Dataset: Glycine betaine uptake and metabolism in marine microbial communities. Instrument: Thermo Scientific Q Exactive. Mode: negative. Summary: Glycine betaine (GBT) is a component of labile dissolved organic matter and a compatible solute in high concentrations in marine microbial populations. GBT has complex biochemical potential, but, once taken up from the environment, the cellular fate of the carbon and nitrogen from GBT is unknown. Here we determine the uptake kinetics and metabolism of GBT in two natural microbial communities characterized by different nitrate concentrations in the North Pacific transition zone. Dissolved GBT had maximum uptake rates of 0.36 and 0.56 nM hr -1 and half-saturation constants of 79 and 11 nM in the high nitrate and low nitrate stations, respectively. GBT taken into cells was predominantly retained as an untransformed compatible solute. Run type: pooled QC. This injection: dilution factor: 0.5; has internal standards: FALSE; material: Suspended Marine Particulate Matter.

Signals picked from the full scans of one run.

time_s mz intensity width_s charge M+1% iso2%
519 227.838 1.0e5 8 - - -
520 259.936 7.1e4 5 - - -
521 60.983 5.0e5 9 - - -
521 61.037 7.4e4 13 - - -
522 137.940 6.1e4 28 - - -
523 61.001 6.0e5 19 - - -
523 150.041 2.5e5 13 - - -
523 191.013 1.0e5 7 - - -
523 198.078 7.7e4 15 - - -
524 152.995 2.4e5 9 - - -
524 189.016 1.8e5 13 - - -
524 136.012 7.8e4 9 - - -
524 144.056 6.4e4 16 - - -
524 125.035 5.2e4 10 - - -
525 153.039 6.8e5 14 - - -
525 173.081 1.5e5 6 - - -
525 72.992 8.5e4 19 - - -
525 186.018 6.9e4 13 - - -
525 228.070 5.5e4 12 - - -
525 133.015 4.1e4 6 - - -
527 138.859 6.3e4 30 - - -
528 61.005 8.6e4 8 - - -
528 259.936 4.6e4 9 - - -
529 129.055 4.0e4 8 - - -
530 175.062 7.6e4 6 - - -
530 318.911 5.8e4 11 - - -
531 123.948 6.5e4 15 - - -
531 172.028 6.4e4 10 - - -
531 217.108 5.6e4 10 - - -
532 61.001 4.5e5 9 - - -
532 195.976 2.1e5 17 - - -
532 128.009 5.4e4 9 - - -
532 88.039 4.0e4 9 - - -
533 60.967 5.7e5 8 - - -
533 60.983 4.8e5 5 - - -
533 61.017 4.2e5 9 - - -
533 60.869 2.7e5 5 - - -
533 105.018 4.4e4 9 - - -
533 146.072 4.2e4 6 - - -
534 112.998 2.2e5 60 - - -
534 74.939 1.4e5 25 - - -
534 197.973 1.4e5 15 - - -
534 61.005 8.5e4 9 - - -
534 137.035 5.4e4 8 - - -
535 193.979 1.8e5 16 - - -
535 144.969 8.0e4 21 - - -
535 108.919 4.2e4 5 - - -
535 199.970 3.3e4 7 - - -
536 140.975 2.7e5 14 - - -
536 89.968 1.2e5 22 - - -
536 301.983 7.0e4 13 - - -
536 99.925 5.2e4 8 - - -
537 112.984 6.1e5 72 - - -
537 87.971 1.8e5 15 - - -
537 125.945 7.1e4 14 - - -
537 144.991 4.5e4 8 - - -
538 72.942 7.0e5 25 - - -
538 142.972 2.1e5 22 - - -
538 110.925 2.0e5 36 - - -
538 126.903 7.4e4 20 - - -
539 112.922 1.4e5 38 - - -
539 98.973 9.5e4 35 - - -
539 106.922 4.4e4 5 - - -
539 114.919 4.2e4 11 - - -
539 111.926 4.1e4 7 - - -
541 172.007 9.9e4 18 - - -
541 137.940 4.9e4 7 - - -
542 144.869 1.6e5 22 - - -
542 97.972 1.4e5 43 - - -
542 60.983 6.8e5 9 - - -
542 65.013 2.2e5 9 - - -
542 136.051 1.9e5 9 - - -
542 65.997 1.6e5 10 - - -
542 232.925 1.5e5 7 - - -
542 110.035 1.3e5 7 - - -
542 268.801 1.1e5 4 - - -
542 122.035 1.1e5 7 - - -
542 152.883 8.7e4 5 - - -
543 179.034 9.0e4 9 - - -
544 208.934 6.6e5 6 - - -
544 120.056 3.9e5 5 - - -
544 171.066 3.6e5 18 - - -
544 130.040 3.3e5 5 - - -
544 237.124 2.7e5 70 - - -
544 118.040 2.5e5 9 - - -
544 188.092 2.4e5 9 - - -
544 163.062 2.2e5 14 - - -
544 159.067 2.2e5 5 - - -
544 186.078 2.0e5 10 - - -
544 157.051 2.0e5 9 - - -
544 286.912 1.8e5 6 - - -
544 147.067 1.7e5 8 - - -
544 107.043 1.7e5 19 - - -
544 162.066 1.4e5 6 - - -
544 227.841 1.2e5 8 - - -
544 150.886 1.1e5 6 - - -
545 187.097 5.1e5 8 - - -
545 210.931 2.8e5 5 - - -
545 159.905 2.2e5 4 - - -
545 208.061 1.4e5 7 - - -
545 82.029 1.4e5 10 - - -
545 199.170 1.2e5 22 - - -
546 168.835 6.6e5 8 - - -
546 172.829 5.4e5 8 - - -
546 132.899 2.7e5 7 - - -
546 174.828 2.6e5 7 - - -
546 105.045 2.3e5 7 - - -
546 137.891 1.9e5 9 - - -
546 348.870 1.7e5 23 - - -
546 173.828 1.6e5 8 - - -
546 71.013 1.3e5 9 - - -
547 60.870 6.0e5 12 - - -
547 87.044 3.0e5 49 - - -
547 346.872 2.7e5 7 - - -
547 210.059 2.0e5 13 - - -
547 284.268 1.1e5 7 - - -
548 111.055 1.5e5 15 - - -
548 257.939 1.5e5 27 - - -
548 125.899 1.4e5 69 - - -
548 141.000 1.1e5 14 - - -
549 123.901 3.7e5 34 - - -
549 89.023 1.4e5 12 - - -
550 117.018 1.2e5 10 - - -
550 138.019 1.2e5 22 - - -
551 60.975 1.5e5 12 - - -
553 60.979 2.2e5 18 - - -
553 80.916 1.7e5 69 - - -
554 114.935 3.2e5 4 - - -
554 68.013 2.4e5 17 - - -
554 130.040 1.9e5 13 - - -
554 124.051 1.6e5 7 - - -
554 186.078 1.4e5 5 - - -
554 78.918 1.3e5 10 - - -
555 61.036 2.8e5 21 - - -
555 227.840 2.4e5 50 - - -
555 205.159 2.0e5 26 - - -
556 117.928 1.9e5 19 - - -
557 114.935 3.3e5 14 - - -
558 61.001 6.2e5 7 - - -
558 61.004 2.3e5 9 - - -
560 60.870 6.2e5 10 - - -
561 154.947 1.5e5 12 - - -
561 60.973 1.5e5 20 - - -
562 135.944 1.2e5 8 - - -
564 188.939 1.1e5 39 - - -
565 182.031 1.6e5 8 - - -
565 87.019 1.5e5 30 - - -
565 122.966 1.2e5 9 - - -
566 157.011 1.2e5 9 - - -
567 60.957 2.9e5 17 - - -
567 199.170 1.1e5 29 - - -
568 72.008 1.4e5 6 - - -
568 191.056 9.2e4 6 - - -
569 175.061 1.9e5 36 - - -
569 187.061 1.2e5 18 - - -
569 161.045 1.2e5 7 - - -
569 129.055 9.2e4 5 - - -
570 120.056 3.4e5 11 - - -
570 131.035 2.9e5 5 - - -
570 189.077 1.3e5 8 - - -
571 129.018 4.6e5 15 - - -
571 115.039 1.7e5 23 - - -
571 256.236 1.4e5 13 - - -
571 78.918 1.4e5 43 - - -
571 144.056 1.1e5 9 - - -
572 228.932 1.8e5 47 - - -
572 114.055 1.8e5 17 - - -
573 60.869 6.4e5 8 - - -
573 117.018 1.8e5 23 - - -
574 145.051 5.7e5 11 - - -
574 82.040 5.0e5 8 - - -
574 92.024 4.6e5 7 - - -
574 163.062 4.4e5 7 - - -
574 150.066 4.4e5 7 - - -
574 121.051 4.2e5 16 - - -
574 82.029 3.8e5 5 - - -
574 159.066 3.0e5 13 - - -
574 133.051 2.9e5 12 - - -
574 186.078 2.7e5 11 - - -
574 111.055 2.6e5 7 - - -
574 122.035 2.4e5 7 - - -
574 124.051 2.3e5 9 - - -
574 157.051 2.3e5 17 - - -
574 114.018 2.2e5 23 - - -
574 107.024 2.0e5 8 - - -
574 110.035 1.9e5 7 - - -
574 147.067 1.7e5 17 - - -
574 162.066 1.7e5 16 - - -
574 138.019 1.3e5 12 - - -
574 149.046 1.1e5 11 - - -
575 61.037 1.7e5 9 - - -
575 203.092 1.7e5 17 - - -
575 116.006 1.4e5 14 - - -
576 60.956 3.2e5 15 - - -
576 162.959 2.3e5 28 - - -
577 71.013 5.4e5 15 - - -
577 114.935 3.4e5 11 - - -
577 85.028 2.4e5 18 - - -
577 210.059 2.1e5 23 - - -
578 116.933 2.6e5 26 - - -
579 61.002 6.7e5 6 - - -
579 60.979 2.6e5 11 - - -
580 143.107 3.0e5 25 - - -
580 101.023 1.4e5 32 - - -
581 100.003 8.2e4 7 - - -
582 114.935 2.8e5 15 - - -
583 164.035 1.5e5 52 - - -
583 61.010 1.4e5 10 - - -
583 96.008 8.6e4 9 - - -
584 145.051 5.4e5 6 - - -
584 134.035 3.2e5 9 - - -
584 68.013 2.8e5 7 - - -
584 115.039 2.0e5 13 - - -
584 72.008 1.5e5 9 - - -
584 135.944 9.7e4 15 - - -
585 92.049 1.8e5 26 - - -
585 102.055 1.7e5 45 - - -
585 348.870 1.5e5 7 - - -
585 141.000 1.1e5 15 - - -
585 312.902 1.1e5 6 - - -
586 122.966 1.2e5 17 - - -
589 167.057 1.2e5 14 - - -
589 100.039 1.1e5 4 - - -
589 88.039 8.5e4 9 - - -
590 157.011 1.1e5 9 - - -
593 147.029 1.0e5 14 - - -
594 173.081 2.7e5 11 - - -
595 254.096 1.8e5 9 - - -
595 114.019 1.7e5 12 - - -
597 147.067 1.6e5 11 - - -
598 227.836 1.8e5 10 - - -
598 256.236 1.4e5 11 - - -
598 60.974 1.6e5 36 - - -
599 91.029 6.3e5 6 - - -
599 131.035 2.6e5 9 - - -
599 157.051 2.4e5 10 - - -
599 150.066 2.0e5 9 - - -
599 124.051 1.9e5 4 - - -
599 162.067 1.4e5 4 - - -
599 96.056 1.1e5 6 - - -
600 75.993 1.3e5 7 - - -
601 114.935 2.9e5 7 - - -
601 126.002 2.1e5 15 - - -
601 61.037 1.9e5 5 - - -
601 88.003 1.7e5 145 - - -
602 61.036 3.2e5 39 - - -
602 293.176 1.8e5 87 - - -
603 76.990 1.1e5 21 - - -
604 60.870 6.1e5 8 - - -
604 227.840 2.2e5 7 - - -
604 72.008 1.8e5 18 - - -
606 114.935 3.4e5 7 - - -
607 61.017 5.9e5 15 - - -
608 65.013 4.6e5 6 - - -
609 96.959 2.2e5 25 - - -
609 346.872 1.3e5 6 - - -
610 131.035 6.8e5 5 - - -
610 120.056 6.2e5 4 - - -
610 136.051 6.0e5 6 - - -
610 134.035 5.7e5 8 - - -
610 157.051 5.7e5 5 - - -
610 130.040 5.6e5 8 - - -
610 92.024 5.3e5 10 - - -
610 121.051 5.0e5 9 - - -
610 171.067 4.9e5 8 - - -
610 148.051 4.8e5 8 - - -
610 159.067 4.5e5 7 - - -
610 118.040 4.4e5 8 - - -
610 122.035 4.2e5 6 - - -
610 105.045 4.2e5 5 - - -
610 124.051 3.8e5 7 - - -
610 186.078 3.8e5 6 - - -
610 133.051 3.7e5 7 - - -
610 150.066 3.4e5 6 - - -
610 123.055 3.0e5 12 - - -
610 175.061 2.6e5 23 - - -
610 81.045 2.6e5 15 - - -
610 147.067 2.5e5 8 - - -
610 177.077 2.4e5 7 - - -
610 95.024 2.4e5 10 - - -
610 189.077 2.3e5 13 - - -
610 99.019 2.2e5 13 - - -
610 162.066 2.1e5 7 - - -
610 173.046 1.9e5 6 - - -
610 216.089 1.8e5 6 - - -
610 173.082 1.5e5 6 - - -
610 96.008 1.3e5 18 - - -
610 239.106 9.8e4 7 - - -
611 163.062 3.8e5 5 - - -
612 114.019 1.7e5 19 - - -
612 78.918 1.0e5 9 - - -
612 85.028 1.1e5 11 - - -
614 114.935 3.0e5 6 - - -
615 117.018 1.3e5 38 - - -
615 284.268 1.0e5 17 - - -
616 560.876 1.8e5 43 - - -
616 161.045 9.4e4 5 - - -
617 61.037 1.9e5 21 - - -
617 199.170 1.7e5 9 - - -
617 132.983 1.1e5 8 - - -
618 68.013 5.1e5 6 - - -
618 145.051 3.8e5 6 - - -
618 114.935 3.3e5 5 - - -
618 131.035 2.5e5 7 - - -
618 157.051 1.7e5 8 - - -
618 128.034 1.1e5 7 - - -
619 129.091 1.5e5 84 - - -
622 174.077 1.7e5 9 - - -
622 138.019 1.4e5 26 - - -
624 85.028 1.4e5 6 - - -
624 75.993 1.4e5 11 - - -
625 346.872 1.2e5 21 - - -
626 172.976 9.3e4 8 - - -
627 181.071 5.9e5 13 - - -
627 156.942 1.7e5 32 - - -
627 147.029 1.4e5 23 - - -
627 161.045 1.1e5 6 - - -
627 89.023 8.9e4 7 - - -
628 171.138 2.4e5 8 - - -
628 227.836 2.3e5 67 - - -
629 189.076 1.7e5 11 - - -
629 80.916 1.7e5 16 - - -
629 228.932 1.5e5 59 - - -
630 114.935 3.1e5 8 - - -
630 60.957 2.8e5 34 - - -
630 61.999 1.9e5 8 - - -
631 339.904 4.5e5 161 - - -
631 275.075 1.4e5 9 - - -
633 61.027 3.4e5 8 - - -
633 61.998 1.9e5 4 - - -
633 162.959 1.9e5 19 - - -
633 213.073 1.7e5 37 - - -
634 227.840 1.4e5 6 - - -
636 256.236 1.1e5 8 - - -
636 122.966 1.0e5 10 - - -
637 61.010 1.9e5 15 - - -
637 188.939 1.1e5 7 - - -
637 238.948 1.0e5 11 - - -
637 166.022 5.0e5 14 - - -
637 145.051 4.8e5 5 - - -
637 92.024 4.0e5 4 - - -
637 163.062 2.5e5 19 - - -
637 121.051 2.2e5 19 - - -
637 95.024 2.1e5 6 - - -
637 159.066 1.9e5 16 - - -
637 150.066 1.7e5 7 - - -
637 124.051 1.6e5 15 - - -
637 101.023 1.4e5 7 - - -
638 60.980 3.3e5 15 - - -
638 60.957 3.2e5 23 - - -
638 86.024 3.2e5 16 - - -
639 60.979 2.1e5 6 - - -
640 61.036 2.9e5 28 - - -
640 125.899 1.0e5 14 - - -
641 175.061 1.7e5 27 - - -
641 164.034 1.5e5 41 - - -
642 194.905 5.8e5 31 - - -
642 199.170 1.3e5 26 - - -
644 61.027 3.5e5 19 - - -
644 173.957 3.3e5 17 - - -
644 68.013 2.9e5 22 - - -
644 174.954 2.9e5 12 - - -
644 117.927 1.8e5 17 - - -
644 156.942 1.4e5 69 - - -
644 195.051 1.3e5 5 - - -
646 95.979 5.9e5 24 - - -
646 232.925 3.1e5 14 - - -
646 130.040 2.1e5 15 - - -
646 148.051 1.8e5 12 - - -
646 235.953 1.1e5 6 - - -
647 96.976 3.6e5 21 - - -
647 148.961 1.3e5 6 - - -
648 61.037 1.8e5 6 - - -
648 208.934 1.4e5 9 - - -
648 89.023 1.3e5 20 - - -
649 91.029 4.2e5 9 - - -
649 92.024 3.2e5 7 - - -
649 123.055 2.8e5 18 - - -
649 82.029 2.7e5 7 - - -
649 60.974 2.1e5 13 - - -
649 150.066 2.0e5 11 - - -
649 134.035 1.9e5 10 - - -
649 136.051 1.8e5 9 - - -
649 157.051 1.8e5 10 - - -
649 74.023 1.6e5 20 - - -
649 81.045 1.6e5 9 - - -
649 99.019 1.5e5 30 - - -
649 189.077 8.5e4 9 - - -
650 109.040 6.6e5 9 - - -
650 132.056 6.1e5 9 - - -
650 100.984 3.4e5 71 - - -
650 227.839 2.0e5 19 - - -
650 171.067 1.9e5 15 - - -
650 95.024 1.5e5 9 - - -
650 134.960 1.3e5 25 - - -
650 195.905 1.3e5 13 - - -
650 96.984 1.2e5 11 - - -
650 115.002 8.8e4 10 - - -
651 125.899 8.7e4 6 - - -
655 80.011 1.8e5 39 - - -
